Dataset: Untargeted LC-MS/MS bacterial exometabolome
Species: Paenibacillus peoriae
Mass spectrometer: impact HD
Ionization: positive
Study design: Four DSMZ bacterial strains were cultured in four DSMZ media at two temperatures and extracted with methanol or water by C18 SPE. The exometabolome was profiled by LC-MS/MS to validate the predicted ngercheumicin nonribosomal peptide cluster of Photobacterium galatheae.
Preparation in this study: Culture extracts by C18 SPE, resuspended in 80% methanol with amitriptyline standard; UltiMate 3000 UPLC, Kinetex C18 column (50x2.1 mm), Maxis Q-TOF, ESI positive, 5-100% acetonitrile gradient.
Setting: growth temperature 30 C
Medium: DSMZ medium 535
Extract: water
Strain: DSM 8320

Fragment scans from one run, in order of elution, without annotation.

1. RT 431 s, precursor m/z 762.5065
  120.928  4
  163.976  11
  167.949  10
  185.962  6
  198.948  4
  441.228  7
  506.255  4
  603.535  5
  760.490  41
  762.505  100

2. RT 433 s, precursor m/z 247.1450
  80.899  12
  104.951  7
  107.020  8
  124.048  100
  125.054  8
  148.053  11
  149.058  8
  165.083  11
  166.977  7
  184.860  10

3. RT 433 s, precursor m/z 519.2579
  123.081  2
  184.863  1
  186.969  2
  255.110  1
  459.346  1
  516.451  1
  517.317  1
  517.384  3
  517.466  5
  519.256  100

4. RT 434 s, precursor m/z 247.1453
  80.898  6
  107.019  6
  124.047  100
  125.051  7
  148.053  17
  165.085  4
  166.976  6
  184.859  15

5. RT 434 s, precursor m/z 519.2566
  123.003  3
  184.863  4
  333.151  2
  444.381  2
  516.444  2
  517.256  2
  517.297  2
  517.382  2
  517.445  3
  519.257  100

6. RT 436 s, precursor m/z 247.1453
  80.899  7
  82.897  6
  83.012  7
  107.020  11
  124.048  100
  148.053  23
  149.057  5
  165.080  6
  166.973  6
  184.859  11

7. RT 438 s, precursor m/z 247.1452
  80.901  9
  104.952  6
  107.923  6
  124.049  100
  148.052  34
  162.870  5
  165.083  10
  166.974  7
  184.861  13
  189.084  9

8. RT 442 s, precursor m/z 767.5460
  120.927  38
  163.977  100
  194.976  24
  603.535  44
  625.518  57
  685.441  41
  723.496  38
  764.514  33
  765.472  32
  767.545  24

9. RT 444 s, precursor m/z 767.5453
  120.928  33
  163.976  100
  603.534  37
  604.537  23
  625.516  49
  626.519  22
  685.436  47
  723.496  35
  764.513  28
  765.471  35

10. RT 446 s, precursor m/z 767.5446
  120.928  35
  163.977  100
  603.534  49
  625.517  57
  685.438  59
  686.442  36
  723.497  37
  764.512  32
  765.469  31
  767.545  23

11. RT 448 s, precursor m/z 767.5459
  120.927  28
  163.977  100
  603.535  33
  625.518  54
  685.439  55
  686.440  29
  723.497  32
  764.508  29
  765.472  33
  767.544  29

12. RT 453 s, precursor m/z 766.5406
  120.927  18
  163.977  67
  524.318  17
  603.534  33
  625.516  35
  685.436  40
  723.497  24
  763.509  68
  764.510  22
  766.545  100

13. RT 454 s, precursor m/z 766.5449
  163.977  32
  524.316  16
  603.534  21
  625.516  19
  685.440  28
  686.440  12
  723.494  11
  763.509  39
  764.514  11
  766.548  100

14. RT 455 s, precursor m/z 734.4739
  120.926  15
  163.977  45
  185.960  7
  413.198  13
  478.225  8
  575.502  36
  597.486  23
  598.482  6
  695.470  11
  734.474  100

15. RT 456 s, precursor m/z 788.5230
  167.947  9
  185.964  9
  198.946  14
  327.214  6
  441.235  13
  484.277  4
  587.546  6
  739.427  5
  786.655  5
  788.521  100

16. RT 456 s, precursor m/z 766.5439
  120.926  10
  163.977  27
  524.316  14
  603.534  13
  625.517  14
  685.437  29
  686.445  11
  723.491  12
  763.510  33
  766.548  100

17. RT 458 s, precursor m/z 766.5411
  120.926  19
  163.976  45
  603.531  29
  625.517  35
  685.437  53
  686.439  27
  723.496  38
  763.504  82
  764.512  29
  766.544  100

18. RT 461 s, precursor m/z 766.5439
  120.927  24
  163.977  75
  603.535  35
  625.515  39
  626.522  20
  685.438  66
  686.441  28
  763.511  86
  764.513  26
  766.546  100

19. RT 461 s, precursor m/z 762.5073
  100.069  11
  102.085  6
  163.976  12
  167.949  9
  441.231  7
  603.535  11
  625.516  10
  685.439  16
  760.493  45
  762.508  100

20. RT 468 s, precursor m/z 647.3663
  132.949  2
  184.862  2
  337.093  4
  587.550  5
  588.551  2
  608.420  12
  609.429  3
  644.477  1
  645.556  4
  647.365  100

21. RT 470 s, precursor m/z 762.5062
  100.068  11
  163.976  14
  167.948  11
  198.946  6
  603.532  9
  625.517  10
  685.434  13
  723.497  6
  760.489  39
  762.505  100

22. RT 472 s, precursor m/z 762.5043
  100.069  15
  120.928  8
  163.978  13
  167.949  12
  185.961  8
  625.515  12
  685.437  15
  723.498  9
  760.488  46
  762.506  100

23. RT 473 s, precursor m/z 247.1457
  83.013  6
  107.017  9
  124.049  100
  125.052  7
  148.052  14
  165.083  5
  166.977  10
  189.087  12

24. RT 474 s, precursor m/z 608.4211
  123.002  1
  137.018  1
  162.020  1
  282.260  1
  295.132  1
  605.325  1
  605.399  1
  605.518  1
  606.412  1
  608.420  100

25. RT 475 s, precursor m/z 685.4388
  519.257  2
  685.440  100

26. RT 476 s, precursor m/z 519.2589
  104.951  2
  123.079  2
  176.035  2
  184.863  4
  186.968  3
  196.966  3
  209.051  2
  444.387  2
  517.467  3
  519.257  100

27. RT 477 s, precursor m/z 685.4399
  519.259  2
  685.440  100

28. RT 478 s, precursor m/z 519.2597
  104.950  4
  123.079  2
  181.056  2
  184.861  2
  267.101  2
  444.381  2
  517.285  2
  517.361  5
  517.463  2
  519.260  100

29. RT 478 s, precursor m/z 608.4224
  165.066  3
  184.863  3
  209.055  3
  293.120  3
  307.136  3
  310.296  4
  401.202  2
  605.334  4
  605.380  4
  608.422  100

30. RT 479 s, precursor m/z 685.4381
  519.249  1
  685.438  100

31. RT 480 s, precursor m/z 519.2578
  104.950  3
  123.003  2
  176.031  2
  184.861  2
  319.172  2
  444.383  2
  517.279  2
  517.380  2
  517.467  3
  519.257  100

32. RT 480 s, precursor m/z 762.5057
  100.069  22
  102.084  11
  163.978  17
  167.949  7
  185.961  8
  625.517  12
  685.437  25
  723.492  10
  760.492  44
  762.502  100

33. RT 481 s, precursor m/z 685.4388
  519.255  1
  685.438  100

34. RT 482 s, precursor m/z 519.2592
  123.078  2
  172.953  2
  235.108  2
  237.097  2
  277.120  2
  459.336  2
  517.244  3
  517.374  4
  517.470  5
  519.259  100

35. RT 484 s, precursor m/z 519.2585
  104.950  5
  123.079  3
  186.963  2
  193.058  3
  209.051  2
  349.154  2
  517.273  2
  517.372  4
  517.469  3
  519.258  100

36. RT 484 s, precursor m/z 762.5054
  100.069  28
  102.084  11
  163.975  14
  185.963  11
  198.947  7
  506.264  8
  625.523  12
  685.438  23
  760.492  46
  762.505  100

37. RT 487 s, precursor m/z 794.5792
  130.122  4
  138.018  3
  198.948  5
  524.313  11
  525.314  3
  552.343  4
  734.462  4
  791.486  10
  792.494  5
  794.579  100

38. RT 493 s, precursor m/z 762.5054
  100.068  52
  102.084  23
  163.978  17
  603.530  12
  607.387  14
  625.521  11
  663.461  15
  685.434  74
  760.488  46
  762.505  100

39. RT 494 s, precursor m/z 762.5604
  100.068  66
  102.084  23
  185.960  7
  551.327  15
  607.387  10
  608.392  8
  663.453  15
  685.436  100
  686.443  9
  760.490  33

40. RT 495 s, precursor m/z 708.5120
  163.976  17
  495.261  63
  496.268  20
  551.323  85
  552.330  29
  571.467  20
  607.390  100
  608.393  53
  663.454  83
  664.461  34

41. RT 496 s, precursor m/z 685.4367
  685.437  100

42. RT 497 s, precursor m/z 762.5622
  100.068  59
  102.085  22
  551.325  7
  607.392  12
  608.387  7
  663.455  15
  664.459  7
  685.436  100
  686.441  12
  760.487  12

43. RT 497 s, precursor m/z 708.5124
  163.978  12
  495.261  85
  496.263  25
  551.324  86
  552.327  39
  607.390  100
  608.394  37
  609.396  10
  663.454  80
  664.460  34

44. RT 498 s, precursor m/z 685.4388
  685.439  100

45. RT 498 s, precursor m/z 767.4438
  102.085  11
  685.439  100
  686.443  48
  687.442  9

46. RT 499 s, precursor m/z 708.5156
  163.976  11
  495.264  59
  496.266  16
  551.327  92
  552.330  36
  607.392  100
  608.396  53
  609.404  8
  663.456  79
  664.459  44

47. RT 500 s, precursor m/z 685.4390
  685.439  100

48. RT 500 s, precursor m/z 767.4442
  102.085  9
  685.438  100
  686.442  49
  687.446  10

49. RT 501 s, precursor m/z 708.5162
  439.202  12
  495.263  70
  496.264  23
  551.327  100
  552.331  36
  607.392  100
  608.395  43
  609.398  10
  663.456  69
  664.458  32

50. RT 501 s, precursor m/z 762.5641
  100.068  50
  101.072  6
  102.085  21
  551.330  6
  607.390  8
  663.455  10
  664.459  6
  685.440  100
  686.438  9
  760.491  7

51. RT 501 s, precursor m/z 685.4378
  685.438  100

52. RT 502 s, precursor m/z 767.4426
  100.068  3
  102.085  7
  685.438  100
  686.441  49
  687.444  11

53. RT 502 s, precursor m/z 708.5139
  439.195  9
  495.260  55
  496.266  24
  551.327  88
  552.331  34
  553.328  10
  607.391  100
  608.396  44
  663.456  59
  664.460  34

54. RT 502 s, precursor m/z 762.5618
  100.069  37
  102.084  19
  495.257  4
  551.329  5
  607.396  12
  663.454  9
  664.460  4
  685.439  100
  686.439  9
  760.489  5

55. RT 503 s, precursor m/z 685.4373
  685.437  100

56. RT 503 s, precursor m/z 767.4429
  102.084  7
  685.438  100
  686.441  47
  687.444  12

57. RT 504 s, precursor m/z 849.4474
  104.950  5
  186.968  5
  685.437  100
  686.441  49
  687.444  12

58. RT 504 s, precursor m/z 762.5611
  100.068  33
  102.084  14
  495.263  4
  551.325  4
  607.392  9
  608.393  3
  663.455  6
  685.437  100
  686.439  10
  760.489  4

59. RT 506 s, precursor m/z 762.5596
  100.068  24
  102.084  14
  551.321  6
  607.387  4
  663.454  4
  685.436  100
  686.442  7
  760.486  4

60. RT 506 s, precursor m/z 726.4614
  685.435  100
  686.439  47
  687.442  11

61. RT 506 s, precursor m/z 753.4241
  88.065  9
  607.387  3
  663.450  3
  685.435  100
  686.437  45
  687.443  11

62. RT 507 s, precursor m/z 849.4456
  104.950  4
  186.966  4
  685.435  100
  686.439  45
  687.443  11

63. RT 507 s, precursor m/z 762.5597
  100.069  29
  101.070  3
  102.084  18
  551.322  5
  607.390  6
  663.453  5
  664.450  3
  685.436  100
  686.442  11
  760.490  4

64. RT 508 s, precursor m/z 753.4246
  88.065  14
  90.045  4
  495.262  4
  551.329  6
  607.388  7
  663.464  3
  685.438  100
  686.438  56
  687.444  11

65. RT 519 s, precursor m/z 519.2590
  134.967  3
  182.057  3
  223.068  3
  237.084  3
  263.146  2
  437.187  3
  517.350  4
  517.373  6
  517.462  3
  519.258  100

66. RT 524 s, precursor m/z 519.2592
  104.952  3
  123.004  4
  123.079  3
  179.036  3
  183.036  3
  237.090  2
  279.106  2
  437.187  2
  517.374  6
  519.259  100

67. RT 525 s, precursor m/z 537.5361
  181.053  8
  237.090  5
  281.276  13
  282.262  100
  283.266  26
  284.267  5
  295.143  5
  299.290  25
  300.294  10
  535.328  7

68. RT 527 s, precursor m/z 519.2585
  123.077  5
  193.054  3
  245.094  2
  349.149  4
  369.174  3
  419.297  2
  437.199  3
  517.296  2
  517.372  4
  519.257  100

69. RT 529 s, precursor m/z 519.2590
  123.005  3
  149.023  2
  176.037  2
  193.058  3
  197.052  3
  441.222  2
  444.378  4
  446.394  3
  517.362  6
  519.258  100

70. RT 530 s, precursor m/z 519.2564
  123.003  4
  123.078  6
  177.061  3
  237.086  4
  267.096  3
  516.363  3
  517.277  3
  517.352  6
  517.395  4
  519.258  100

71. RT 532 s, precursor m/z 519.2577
  123.002  4
  193.058  4
  195.074  4
  197.047  3
  459.310  3
  459.340  4
  461.231  3
  517.269  4
  517.352  7
  519.259  100

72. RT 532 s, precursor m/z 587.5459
  104.951  4
  283.089  4
  311.124  5
  318.899  6
  519.253  5
  547.902  4
  565.910  5
  585.440  6
  585.530  13
  587.546  100

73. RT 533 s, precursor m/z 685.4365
  685.437  100

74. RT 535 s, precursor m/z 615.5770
  123.002  3
  176.033  3
  181.056  4
  205.058  3
  237.086  3
  311.131  4
  559.517  3
  560.521  6
  613.555  3
  615.577  100

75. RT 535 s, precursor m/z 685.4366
  685.437  100

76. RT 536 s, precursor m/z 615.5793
  123.003  3
  139.037  3
  181.055  3
  193.053  3
  237.094  4
  369.173  3
  483.222  3
  559.512  6
  613.341  4
  615.580  100

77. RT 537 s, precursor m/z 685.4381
  685.437  100

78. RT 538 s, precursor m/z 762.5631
  100.068  100
  102.085  28
  163.976  18
  198.949  13
  591.493  17
  607.391  22
  625.512  13
  663.451  21
  685.437  84
  760.490  55

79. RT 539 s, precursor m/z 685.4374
  685.438  100

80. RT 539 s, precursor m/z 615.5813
  123.001  2
  197.050  1
  297.128  1
  559.504  2
  566.911  2
  613.287  2
  613.430  2
  613.484  2
  613.552  3
  615.580  100

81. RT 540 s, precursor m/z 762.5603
  100.069  96
  102.085  33
  163.978  33
  591.501  18
  603.536  27
  607.401  17
  625.520  22
  663.452  20
  685.440  100
  760.495  53

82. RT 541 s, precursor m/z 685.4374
  685.345  1
  685.437  100

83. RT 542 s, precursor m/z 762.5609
  100.068  100
  102.084  35
  120.928  22
  163.978  36
  185.962  22
  441.229  21
  603.534  22
  663.453  21
  685.437  97
  760.493  79

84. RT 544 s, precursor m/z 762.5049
  100.069  25
  102.084  9
  163.976  11
  167.949  11
  413.196  9
  441.230  8
  625.517  9
  685.435  30
  760.487  44
  762.501  100

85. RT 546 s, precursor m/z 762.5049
  100.069  16
  120.927  7
  163.977  20
  167.948  8
  185.962  7
  603.532  11
  625.515  11
  685.437  20
  760.491  42
  762.504  100

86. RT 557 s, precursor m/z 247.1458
  80.900  4
  83.013  7
  104.951  6
  107.018  4
  124.049  100
  125.051  5
  148.052  21
  165.081  10

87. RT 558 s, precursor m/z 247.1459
  80.900  6
  83.013  3
  104.952  3
  107.019  11
  124.049  100
  125.049  10
  148.053  24
  149.055  3
  165.083  9

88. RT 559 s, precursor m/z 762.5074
  120.927  10
  163.976  12
  167.951  9
  185.962  7
  441.228  8
  603.535  13
  625.515  11
  723.497  7
  760.492  41
  762.506  100

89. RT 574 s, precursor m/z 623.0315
  331.942  7
  393.962  15
  413.969  8
  415.966  17
  455.980  12
  475.987  18
  477.985  31
  540.003  75
  558.015  28
  623.033  100

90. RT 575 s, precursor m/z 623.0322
  393.961  11
  413.968  10
  415.963  11
  455.984  11
  475.990  19
  477.986  22
  540.002  79
  541.007  10
  558.013  32
  623.033  100

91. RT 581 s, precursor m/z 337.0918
  98.932  30
  110.030  29
  116.946  31
  134.961  21
  152.973  19
  250.954  13
  256.945  16
  274.955  34
  292.970  100
  337.093  15

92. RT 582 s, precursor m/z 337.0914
  98.931  26
  110.031  27
  116.945  24
  134.960  21
  152.973  9
  244.146  12
  252.952  11
  274.957  27
  292.970  100
  337.091  11

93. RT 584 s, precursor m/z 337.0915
  98.931  26
  110.029  50
  116.946  20
  134.961  18
  147.080  12
  244.146  18
  250.954  14
  274.957  35
  292.970  100
  337.089  20

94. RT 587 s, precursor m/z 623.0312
  393.960  12
  413.967  10
  415.962  10
  455.980  15
  475.991  18
  477.984  33
  540.003  89
  541.005  10
  558.013  34
  623.032  100

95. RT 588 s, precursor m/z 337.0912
  98.932  34
  110.029  33
  116.945  16
  130.048  14
  134.961  22
  152.973  14
  244.142  21
  274.957  32
  292.969  100
  337.092  23

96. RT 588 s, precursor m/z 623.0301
  393.963  17
  413.969  10
  415.962  10
  455.982  14
  475.989  20
  477.983  30
  540.004  85
  541.007  11
  558.015  30
  623.032  100

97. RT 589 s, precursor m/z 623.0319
  331.939  11
  393.962  12
  413.968  12
  415.966  13
  455.981  13
  475.987  18
  477.984  30
  540.003  74
  558.011  23
  623.032  100

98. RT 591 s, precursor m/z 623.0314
  393.960  16
  413.970  15
  415.965  15
  455.980  15
  475.989  17
  477.984  30
  540.003  86
  541.007  11
  558.014  28
  623.031  100

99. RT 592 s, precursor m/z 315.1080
  98.932  80
  104.991  48
  110.029  34
  116.946  97
  134.960  80
  149.026  100
  152.976  43
  156.044  28
  290.933  29
  292.967  42

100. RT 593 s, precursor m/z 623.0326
  393.960  16
  413.966  10
  415.964  11
  455.980  15
  475.987  12
  477.981  29
  540.003  81
  541.005  8
  558.014  26
  623.031  100

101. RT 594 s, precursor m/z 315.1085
  98.932  74
  104.992  31
  110.029  40
  116.946  42
  134.960  29
  149.026  100
  152.973  31
  194.973  18
  290.930  16
  292.968  39

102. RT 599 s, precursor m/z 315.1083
  98.931  36
  104.991  33
  110.030  25
  116.945  33
  134.961  25
  149.025  100
  150.030  11
  156.043  13
  212.987  10
  292.970  14

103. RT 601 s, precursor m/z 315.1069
  98.931  36
  104.990  44
  110.029  28
  116.946  37
  134.958  14
  149.025  100
  150.029  15
  194.973  10
  290.930  10
  292.966  12
